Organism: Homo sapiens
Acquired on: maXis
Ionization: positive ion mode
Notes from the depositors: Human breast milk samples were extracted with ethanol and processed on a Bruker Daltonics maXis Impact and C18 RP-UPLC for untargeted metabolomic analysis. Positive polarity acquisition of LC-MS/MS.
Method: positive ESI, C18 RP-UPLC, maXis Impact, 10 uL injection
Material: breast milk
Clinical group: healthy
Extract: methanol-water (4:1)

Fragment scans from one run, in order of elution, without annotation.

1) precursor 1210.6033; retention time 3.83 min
{"masses": [183.1502,189.1314,211.1435,270.1462,286.1763,287.1807,365.1059,385.2472,386.2520,389.1642,482.3150,515.2197,859.3795,961.9720,962.4354,974.9658,999.9564,1009.4941,1009.9822,1018.4730,1018.9903,1059.0242,1059.5405,1067.4937,1067.5417,1068.0068,1068.5032,1210.5975],
 "heights": [9,6,15,6,100,10,4,9,5,5,5,5,6,4,4,5,5,7,7,8,7,5,5,6,8,11,9,23]}

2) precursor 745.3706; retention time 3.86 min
{"masses": [145.0639,183.1491,184.1532,189.0903,189.1213,203.0670,211.1459,231.0913,242.0740,270.1488,284.1573,286.1009,286.1761,287.1769,288.1817,301.1263,329.1091,333.0613,347.1226,365.2159,516.2538,563.1984,624.2795,656.2123,668.2877,692.2498,710.8193,724.8125],
 "heights": [6,26,5,6,8,5,26,6,5,7,7,4,100,9,7,9,9,6,6,6,6,6,5,4,8,8,7,6]}

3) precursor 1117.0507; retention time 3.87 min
{"masses": [183.1522,189.1203,211.1457,211.1881,284.1651,286.1750,287.1801,333.0613,365.1004,385.2434,401.2389,535.2064,669.7759,715.8101,724.8066,774.3618,775.3524,808.8616,850.8768,859.3769,859.8817,911.4530,915.9240,916.4099,974.4650,974.9639,975.4902,1117.0453],
 "heights": [5,6,23,5,4,100,13,14,4,8,4,4,4,5,4,6,4,4,4,5,4,4,7,5,13,15,4,7]}

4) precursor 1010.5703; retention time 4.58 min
{"masses": [136.0751,143.1177,169.1343,183.1501,197.1306,205.1176,211.1435,230.1155,280.1649,282.1801,298.1763,308.1826,325.1868,365.2065,396.2261,426.2355,448.2327,485.2330,509.3117,566.3352,572.3273,572.8309,622.3880,729.4022,735.4692,862.4827,863.4762,933.5151],
 "heights": [35,34,100,53,40,61,41,56,47,39,27,25,67,30,69,61,41,30,41,31,68,42,50,30,26,53,26,29]}

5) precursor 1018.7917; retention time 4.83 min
{"masses": [115.0851,183.1474,198.1211,211.1423,226.1171,226.1572,242.1491,280.1602,308.1851,309.1573,323.1774,324.1755,325.1806,354.1755,397.2209,398.2000,426.2383,436.2535,456.2823,466.2304,478.2815,511.2904,567.3179,584.8489,624.3792,784.9368,824.4843,946.5389],
 "heights": [20,11,14,23,100,24,11,10,11,12,30,12,11,19,12,14,12,19,11,13,11,21,14,13,22,12,14,11]}

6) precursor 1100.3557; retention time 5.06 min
{"masses": [101.0715,115.0852,136.0790,169.1326,183.1472,198.1229,209.0923,211.1415,226.1203,227.1031,245.1266,309.1526,318.1463,323.1751,324.2311,339.1979,342.1899,354.1728,408.2524,436.2513,453.2453,552.3181,598.2969,624.3687,698.3593,776.4727,862.4760,1059.6139],
 "heights": [26,22,19,28,72,22,19,75,100,18,41,17,21,35,20,18,23,39,23,56,29,20,21,20,19,21,17,24]}

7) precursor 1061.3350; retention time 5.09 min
{"masses": [110.0704,115.0863,136.0724,169.0945,183.1491,197.1271,198.1254,211.1449,226.1188,233.1289,268.1715,282.1808,318.1519,323.1753,339.2003,340.1599,354.1775,408.2576,410.2370,426.2352,436.2556,437.2123,453.2481,470.2448,598.2943,624.3690,697.3721,1059.6210],
 "heights": [22,22,18,13,42,17,24,48,100,12,13,21,12,23,12,14,23,14,19,12,24,17,15,15,13,16,13,13]}

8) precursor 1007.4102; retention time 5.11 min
{"masses": [115.0886,136.0759,183.1478,197.1297,198.1254,205.1208,211.1433,212.1463,226.1174,226.1513,227.1172,245.1261,268.1630,280.1663,323.1710,327.1678,339.2009,340.1682,341.1810,354.1732,410.2400,436.2558,453.2415,473.2383,507.2198,511.2896,663.4026,683.3636],
 "heights": [14,13,38,19,27,10,33,17,100,15,15,15,12,11,27,11,13,13,15,20,16,20,18,10,11,14,10,11]}

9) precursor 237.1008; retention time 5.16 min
{"masses": [77.0381,98.9769,108.9976,128.9882,133.0320,134.9993,139.0339,145.0605,147.0196,148.0713,149.0102,151.0075,157.0194,163.0762,165.0533,169.0630,178.1176,183.0703,201.0822,217.0052,217.1180,219.0890,219.1486,220.0996,237.1011],
 "heights": [4,3,3,3,3,3,3,3,3,5,3,4,3,5,3,4,4,27,19,3,4,30,5,3,100]}

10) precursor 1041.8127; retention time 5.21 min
{"masses": [115.0892,136.0753,183.1483,198.1264,211.1422,212.1410,226.1174,226.1532,228.1318,233.1280,245.1283,257.1239,282.1788,318.1466,323.1724,324.2280,340.1757,367.2344,410.2388,415.2482,425.2452,436.2553,578.2966,624.3610,716.3640,721.4263,816.6442,862.4711],
 "heights": [18,25,71,18,54,16,100,19,19,25,23,16,20,18,25,17,21,17,22,15,16,20,18,19,17,16,17,15]}

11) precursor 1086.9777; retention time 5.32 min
{"masses": [169.0998,183.1487,185.0918,200.1443,205.1236,211.1462,217.1326,226.1182,226.1553,227.1120,240.0951,260.1106,268.1247,282.1815,318.1552,323.1699,325.1821,367.2350,388.1622,436.2485,453.2441,511.2881,598.3051,624.3675,640.3560,697.3635,712.4018,946.5399],
 "heights": [13,33,13,16,18,63,13,100,16,14,18,19,14,15,14,18,13,21,19,34,26,18,26,19,13,13,15,14]}

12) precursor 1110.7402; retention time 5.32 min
{"masses": [169.1341,183.1494,198.1279,207.1135,211.1436,226.1180,226.1597,227.1038,233.1276,240.1709,268.1634,282.1821,309.1539,323.1712,324.2286,339.2368,354.1795,367.2310,410.2355,425.2440,426.2366,436.2512,578.3052,862.4694,905.4854,911.4973,912.5019,946.5345],
 "heights": [25,52,20,15,45,100,14,19,13,17,15,15,13,21,18,14,17,20,18,12,13,41,16,14,18,17,18,14]}

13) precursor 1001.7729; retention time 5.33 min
{"masses": [86.0960,136.0778,183.1478,198.1207,211.1450,226.1187,227.1153,245.1285,261.1218,268.1291,318.1465,323.1727,339.2086,339.2376,340.1720,354.1757,367.2400,436.2582,453.2471,470.2434,480.3197,507.2187,511.2808,519.2741,533.3056,622.3900,624.3737,697.3616],
 "heights": [16,24,61,17,52,100,15,23,14,15,21,30,16,21,14,31,16,19,21,13,15,13,14,13,12,17,12,22]}

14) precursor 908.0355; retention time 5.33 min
{"masses": [86.1015,110.0750,115.0862,136.0739,155.1154,181.0912,183.1519,184.1566,198.1220,209.0939,211.1443,226.1181,227.1209,309.1498,318.1485,323.1725,324.1825,340.1632,354.1741,355.1839,448.2357,453.2471,474.2568,511.2766,566.3315,572.8143,578.2974,729.4030],
 "heights": [16,23,18,16,12,13,27,13,20,19,46,100,12,16,16,12,16,17,16,14,18,25,17,12,14,12,15,13]}

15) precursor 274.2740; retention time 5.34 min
{"masses": [102.0898,106.0872,116.9870,146.0230,197.9372,201.0826,212.2332,215.0540,217.0717,221.0022,221.0325,229.0873,229.1292,232.2538,237.1086,239.0974,240.9553,255.1087,256.2607,257.2712,274.2736],
 "heights": [6,9,2,3,4,3,2,2,2,2,3,3,2,2,4,2,2,2,21,3,100]}

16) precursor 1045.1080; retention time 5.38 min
{"masses": [101.0730,110.0703,132.0797,183.1518,198.1234,211.1490,226.1170,233.1332,245.1266,268.1615,282.1785,318.1557,323.1719,325.1826,354.1753,367.2372,410.2360,436.2568,453.2466,465.2087,470.2392,473.2372,511.2869,566.3291,606.3600,624.3650,744.4128,905.4084],
 "heights": [24,32,19,47,18,42,100,17,15,28,23,16,28,23,19,17,20,26,22,18,20,16,22,17,18,17,15,16]}

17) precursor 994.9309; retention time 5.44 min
{"masses": [84.0448,86.0991,136.0743,183.1485,198.1218,211.1437,217.1349,226.1194,227.1165,228.1280,245.1263,268.1679,282.1811,309.1556,323.1733,327.1621,339.2451,410.2558,436.2505,455.2544,470.2415,473.2435,565.3039,598.3135,625.3787,636.3012,905.4899,947.5517],
 "heights": [13,14,22,33,13,33,24,100,19,16,25,14,16,20,14,13,13,18,25,14,16,18,14,21,20,15,15,13]}

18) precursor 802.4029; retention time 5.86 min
{"masses": [131.0046,152.0713,158.9643,212.8931,220.0375,220.0696,246.1329,251.0501,296.3612,328.9406,337.2754,338.2753,340.8447,340.9064,342.0701,392.9089,429.0231,430.1040,438.1909,466.1310,478.2952,510.2668,556.2935,557.2934,586.3120,603.3423,622.7341,711.0281],
 "heights": [4,7,3,3,11,3,3,4,3,4,100,13,4,4,4,4,3,5,3,3,4,3,8,5,6,3,3,3]}

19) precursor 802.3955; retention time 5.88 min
{"masses": [105.0723,138.0696,164.0095,184.0734,220.0397,221.7634,226.1219,250.0450,268.0563,296.1228,296.1734,337.2736,338.2787,339.2851,346.9770,352.0103,392.2196,436.2328,437.1956,438.1964,502.2621,550.0193,556.2988,572.9999,576.9785,586.3099,598.5031,643.5053],
 "heights": [4,5,4,7,23,5,4,9,4,4,5,100,15,10,4,4,4,5,6,9,4,5,6,6,5,6,4,4]}

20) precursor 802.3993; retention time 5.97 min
{"masses": [122.0591,140.0687,152.0711,153.0774,170.0826,184.0725,188.0940,220.0372,294.0757,337.2738,338.2784,368.1657,430.1121,478.2973,538.2900,538.3339,539.2916,556.3033,557.3054,558.3243,586.3129,587.3192,604.3201,604.3455,766.3729,767.3686,784.3906,802.4003],
 "heights": [5,10,16,6,5,3,6,13,8,100,20,5,3,6,26,4,10,93,31,7,19,7,5,6,5,4,6,15]}

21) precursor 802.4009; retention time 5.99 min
{"masses": [94.0665,95.0497,140.0702,152.0705,170.0798,188.0908,220.0404,250.0473,276.0610,294.0789,295.0744,320.2596,337.2733,338.2798,368.1664,387.1931,478.2842,538.2963,539.2911,556.2465,556.3031,557.3085,558.3157,568.3046,586.3120,604.3257,766.3673,802.4022],
 "heights": [3,3,9,15,6,12,13,5,5,11,5,3,100,22,4,3,9,20,8,4,68,37,8,7,16,14,7,4]}

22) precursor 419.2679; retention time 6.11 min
{"masses": [211.1006,212.0991,229.1106,230.1160,247.1217,248.1250,249.1249,265.1319,266.1343,267.1328,283.1422,284.1444,401.2594,419.2726],
 "heights": [10,1,20,1,64,5,1,100,12,2,13,1,3,3]}

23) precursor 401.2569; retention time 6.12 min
{"masses": [94.0756,135.0401,154.0437,166.0443,187.0309,203.0134,211.0994,212.1036,229.1087,230.1124,234.9548,247.1204,247.1827,247.2293,248.1230,249.1552,250.1576,259.0881,265.1322,265.3271,266.1331,267.1588,283.1428,288.1488,384.2485,385.2764],
 "heights": [1,1,1,1,1,1,11,2,16,1,1,62,1,1,3,7,3,1,100,1,13,1,11,2,1,1]}

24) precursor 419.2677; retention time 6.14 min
{"masses": [211.0994,212.1020,229.1099,230.1134,247.1216,247.1974,247.2579,248.1255,265.1316,266.1370,267.1406,283.1433,401.2567,419.2657],
 "heights": [18,1,13,1,51,1,2,8,100,9,1,13,3,3]}

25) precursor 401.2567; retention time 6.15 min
{"masses": [131.0011,157.0188,161.0145,167.0222,187.0356,190.9659,191.9658,211.1042,229.1127,230.1145,231.0914,247.1226,248.1218,249.1555,251.1349,252.9213,253.1027,253.1571,265.1334,266.1334,267.1339,283.1425,284.1458,287.0938,288.9134,291.1618,309.1706,345.1962],
 "heights": [2,2,2,3,3,2,2,13,15,3,2,66,3,11,2,2,2,2,100,11,5,12,2,2,2,2,3,2]}

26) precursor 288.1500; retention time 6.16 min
{"masses": [119.9952,120.9574,128.9630,144.0842,148.8982,177.0281,178.0818,179.0523,200.0416,207.0225,211.1043,212.1075,229.1089,232.8935,247.1208,247.2691,248.1291,265.1331,265.1758,266.1390,282.1062,283.1353,284.1474,288.1467],
 "heights": [3,4,3,4,4,3,3,4,3,3,12,4,34,5,48,3,5,100,4,9,3,6,6,5]}

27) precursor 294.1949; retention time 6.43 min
{"masses": [81.0320,82.9796,95.0850,96.0885,98.9741,109.0664,109.1018,112.9930,119.0029,131.0017,149.0109,167.0230,167.0803,174.9906,177.0078,183.1756,195.9388,215.8860,223.0500,239.1311,255.1273,257.1411,258.1436,275.1512,276.1598,276.1900,277.1989,280.3472],
 "heights": [5,4,7,4,10,5,4,6,9,39,28,44,4,5,4,6,4,4,21,20,5,24,4,100,11,4,4,4]}

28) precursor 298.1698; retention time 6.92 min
{"masses": [74.9273,121.0977,128.9849,136.9334,149.0581,161.0121,164.1179,176.1155,179.0006,184.0788,199.0638,215.1037,231.0597,239.1356,240.1419,257.1414,265.1336,271.0999,274.8918,275.1522,276.1710,277.1894,279.1449,279.2415,281.1602,291.1273,293.1617,294.1681],
 "heights": [5,6,5,8,5,6,6,7,5,5,6,5,6,25,19,25,6,6,6,100,11,10,6,5,6,5,37,15]}

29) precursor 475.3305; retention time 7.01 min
{"masses": [102.9721,192.0175,223.1508,239.1277,240.1358,241.0218,257.1420,258.1502,275.1521,275.3203,276.1556,279.7962,293.1628,293.2489,294.1649,294.1968,295.1620,310.1320,311.1753,327.0269,345.2185,349.1440,409.2449,411.9286,413.9554,431.1344,440.8993,457.3249],
 "heights": [2,2,2,11,3,1,23,5,100,2,20,2,46,2,4,2,3,1,8,2,2,2,2,2,2,2,2,3]}

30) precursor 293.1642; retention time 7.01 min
{"masses": [97.0328,123.0197,145.0181,162.0611,174.9862,175.0323,181.0502,185.1273,190.1151,191.0587,193.0728,219.0575,223.0434,223.1333,232.1129,233.1877,234.1989,239.1319,240.1342,257.1434,258.1487,266.1436,275.1526,276.1539,277.1564,289.8707,291.1549,293.1643],
 "heights": [3,3,2,2,2,2,2,2,3,2,3,2,2,2,2,3,3,24,9,38,4,3,100,16,9,2,2,53]}

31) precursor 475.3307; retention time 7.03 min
{"masses": [120.9670,173.9688,177.0075,201.0065,202.1265,218.9613,239.1331,257.1438,258.1469,259.1404,261.0294,271.1055,275.1531,276.1547,277.1649,291.1316,292.8838,293.1642,294.1017,294.1681,308.9951,311.1756,312.1807,339.0357,354.0209,363.1678,365.0857,439.3090],
 "heights": [2,1,2,2,1,2,24,16,4,2,2,4,100,14,2,2,1,49,1,6,2,10,2,2,2,2,1,1]}

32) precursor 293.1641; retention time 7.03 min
{"masses": [86.9754,98.9794,103.0374,129.0281,130.9995,133.0340,143.0839,147.0316,163.0322,173.0647,187.0270,189.0418,196.1101,209.0745,211.0364,221.1131,227.0307,233.0982,237.1096,239.1319,240.1326,257.1408,258.1498,274.1401,275.1521,276.1544,277.1628,293.1632],
 "heights": [3,3,2,2,2,3,2,3,3,2,3,2,2,3,3,2,2,4,2,26,8,39,6,2,100,12,7,62]}

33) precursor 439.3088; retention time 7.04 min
{"masses": [92.9906,98.1047,124.9901,171.0042,183.1722,190.0206,198.9680,201.1865,203.1337,204.0313,239.1330,241.1324,257.1414,260.1415,265.0174,269.0475,275.1531,276.1562,277.1587,293.1610,294.1675,295.1653,311.1763,321.2196,347.0980,389.0294,419.1784,437.1882],
 "heights": [2,2,2,2,3,2,2,3,2,2,10,2,22,2,2,2,100,10,2,39,4,3,6,2,2,2,2,2]}

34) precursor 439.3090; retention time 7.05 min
{"masses": [110.9728,131.1077,147.1135,166.0378,174.1053,221.0854,231.1254,239.1320,247.0880,257.1440,258.1431,259.1465,261.1387,269.0314,275.1533,276.1557,276.3377,277.1588,279.1497,293.1631,294.1710,298.1691,311.1765,329.9625,353.1953,383.1110,391.1575,437.2238],
 "heights": [2,3,2,3,3,3,2,7,3,20,6,3,3,3,100,12,3,3,2,53,10,3,6,2,3,3,2,3]}

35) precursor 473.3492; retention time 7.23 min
{"masses": [95.0911,112.0305,131.0020,149.0109,167.0233,211.2066,217.1273,223.0506,224.0532,225.0470,226.1331,227.0441,267.1624,268.1621,285.1741,285.2456,303.1840,304.1870,305.1938,321.1933,322.2258,322.7288,323.2296,359.2100,360.2160,377.2203,378.2250,473.3436],
 "heights": [5,19,35,23,39,6,64,71,6,4,10,4,18,5,26,14,100,19,5,28,54,17,4,68,13,50,7,4]}

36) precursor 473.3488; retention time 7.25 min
{"masses": [112.0274,121.0339,131.0003,149.0130,150.0126,167.0215,180.1085,185.0333,211.2033,217.1264,223.0499,224.0535,226.1324,267.1624,285.1740,285.2431,286.1741,303.1832,304.1854,307.1763,321.1956,322.2265,322.7298,339.2101,341.2015,359.2120,360.2116,377.2217],
 "heights": [15,6,17,21,5,31,5,5,4,33,67,6,6,17,27,15,6,100,5,4,31,48,12,5,5,64,11,44]}

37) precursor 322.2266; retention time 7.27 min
{"masses": [82.9833,95.0829,108.0902,111.0883,131.0023,149.0134,157.0160,163.0834,167.0229,180.9801,203.8591,211.2080,216.0053,223.0479,229.2126,241.0667,253.1478,263.1733,267.1660,285.1725,285.2440,286.1715,293.1624,301.1675,302.1794,303.1862,304.1873,305.1923],
 "heights": [5,8,5,5,38,20,5,7,38,6,6,15,5,29,8,6,5,6,40,42,21,7,7,9,6,100,27,6]}

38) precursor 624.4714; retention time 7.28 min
{"masses": [109.1021,217.1270,223.0487,269.9387,285.2380,287.9467,303.1860,321.2397,322.2274,322.7292,323.2315,323.2581,325.2349,326.2400,329.9612,331.9501,359.2101,377.2174,391.9767,393.9698,415.9725,455.9882,475.9918,477.9899,540.0037,541.0067,558.0170,622.0309],
 "heights": [1,5,4,1,1,2,2,3,11,6,2,2,100,7,2,1,4,2,1,4,2,4,2,4,12,2,6,99]}

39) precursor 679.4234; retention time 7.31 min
{"masses": [184.0723,261.1210,267.1635,285.1732,286.1752,303.1827,304.1895,321.1931,339.2172,341.2033,342.1959,342.2214,343.2050,351.2593,359.2117,375.2538,376.2526,377.1814,377.2206,379.1667,395.1868,397.1865,418.1965,551.3934,569.4093,570.4166,571.4391,587.4192],
 "heights": [5,3,23,26,9,100,11,23,3,26,3,4,3,4,34,25,13,7,24,4,5,4,5,10,17,5,3,8]}

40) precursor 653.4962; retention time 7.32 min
{"masses": [85.1077,180.1004,194.1159,195.1174,196.1169,229.1245,233.0768,238.1092,305.1951,315.1639,317.1879,323.2251,325.2346,326.2387,327.2433,335.7519,337.1071,342.1598,347.7401,348.2387,350.2413,351.2512,352.2589,353.2487,371.1873,383.1194,561.3783,632.6122],
 "heights": [2,4,7,2,2,2,2,2,2,4,2,2,100,13,2,3,4,2,3,3,2,61,9,4,2,2,2,2]}

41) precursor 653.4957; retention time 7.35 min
{"masses": [150.0877,180.1021,184.0776,192.1004,194.1142,210.9704,218.1226,229.0716,285.2426,303.1958,315.1595,323.1142,325.2327,326.2376,327.1536,329.2002,335.2320,338.1227,349.2285,349.2814,351.2499,352.2502,353.1801,367.1754,368.3251,371.1703,379.2185,575.0933],
 "heights": [5,9,4,5,11,4,6,5,7,7,4,5,100,16,5,5,6,6,7,9,67,17,5,4,7,4,4,4]}

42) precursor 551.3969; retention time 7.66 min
{"masses": [93.0632,95.0836,131.0011,137.1319,147.1179,149.0145,161.1337,167.0249,186.0414,193.1588,197.1197,206.1224,223.0491,224.0564,243.1431,263.2372,264.2405,319.1935,337.2052,337.2700,338.2066,339.2127,355.2155,356.2167,374.2567,374.7610,375.2597,393.2370],
 "heights": [4,4,11,5,5,6,5,22,4,7,34,12,7,4,10,18,6,45,100,4,27,5,22,8,76,22,8,6]}

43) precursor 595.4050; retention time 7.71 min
{"masses": [301.2026,313.2672,317.1797,318.1817,319.1612,319.2006,333.1685,335.1902,336.1951,336.2479,337.1954,353.2077,355.2154,395.1260],
 "heights": [3,2,82,17,1,2,2,100,20,1,3,2,1,1]}

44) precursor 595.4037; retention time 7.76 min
{"masses": [183.0305,213.0601,253.0802,267.2160,284.0999,303.1812,317.1277,317.1794,317.2502,318.1806,319.2019,325.2046,333.1419,335.1897,336.1935,337.1992,337.2247,339.1837,342.1873,342.2320,353.2103,355.2318,358.2047,388.2183,419.1994,555.0540,592.5084],
 "heights": [1,2,1,2,2,2,2,86,1,5,4,2,2,100,15,5,3,2,2,2,3,2,2,2,2,1,2]}

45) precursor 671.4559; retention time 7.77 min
{"masses": [95.0819,149.1360,246.8983,247.0924,317.1797,317.2406,318.1865,319.1942,319.2291,320.1931,321.2516,323.1928,326.2367,328.1508,335.1912,336.1959,337.2048,338.2142,339.1770,348.2437,355.2122,368.7612,369.2084,377.2653,393.2368,394.2349,638.3316,669.3309],
 "heights": [5,4,4,4,95,4,4,17,5,5,5,5,4,4,100,18,64,7,4,4,23,6,6,4,14,8,4,5]}

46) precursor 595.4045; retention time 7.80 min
{"masses": [115.0193,236.2389,313.2744,317.1794,317.2690,318.1876,319.1774,335.0116,335.1889,335.3334,336.1929,337.1920,337.2121,339.2164,339.2885,340.2961,353.1982,354.1954,355.2391,358.2045,359.2132,360.1852,365.1008,395.1299,408.0822,469.0885,514.3703,527.2599],
 "heights": [1,1,5,58,1,11,2,1,100,1,16,2,3,1,2,2,2,1,2,2,1,1,1,1,2,1,1,2]}

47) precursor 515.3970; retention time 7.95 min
{"masses": [95.0872,112.0297,121.0366,131.0011,149.0128,167.0226,185.0376,191.0268,223.0485,231.1424,239.2413,295.1965,296.1960,313.2053,313.2700,331.2180,332.2203,333.2285,349.2293,349.2619,350.2570,350.7622,351.2654,387.2449,387.3382,388.2464,391.2272,405.2533],
 "heights": [8,29,7,10,24,35,5,6,66,56,11,22,6,47,14,100,26,7,13,6,80,25,16,40,6,6,6,47]}

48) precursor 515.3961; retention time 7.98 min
{"masses": [95.0889,97.1030,112.0278,131.0029,134.9965,149.0145,167.0233,169.0237,185.0289,223.0506,224.0506,231.1418,240.1488,241.1479,295.1950,313.2066,313.2747,314.2071,331.2177,332.2221,333.2230,350.2584,350.7578,387.2437,388.2484,405.2510,406.2596,461.2842],
 "heights": [6,6,20,16,5,21,22,6,8,54,14,77,9,6,17,51,14,6,100,14,5,58,25,61,10,35,14,5]}

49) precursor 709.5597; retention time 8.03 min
{"masses": [184.0725,231.1409,353.2667,354.2712,355.2728,363.2652,363.7682,377.2692,379.2825,380.2857,381.2905],
 "heights": [5,2,100,18,3,1,2,2,75,16,3]}

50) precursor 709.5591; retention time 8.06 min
{"masses": [112.0272,184.0709,189.0100,190.9410,288.1317,332.2188,337.1717,337.1998,353.2673,354.2704,355.2751,363.2681,363.7646,365.1023,377.1593,377.2663,379.1921,379.2826,380.2843,381.2938],
 "heights": [2,8,1,1,1,1,1,2,99,24,2,1,2,2,1,4,1,100,20,2]}

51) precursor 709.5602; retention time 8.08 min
{"masses": [184.0752,353.2671,354.2711,355.2719,379.2828,380.2863,381.2904],
 "heights": [1,48,9,1,100,22,3]}
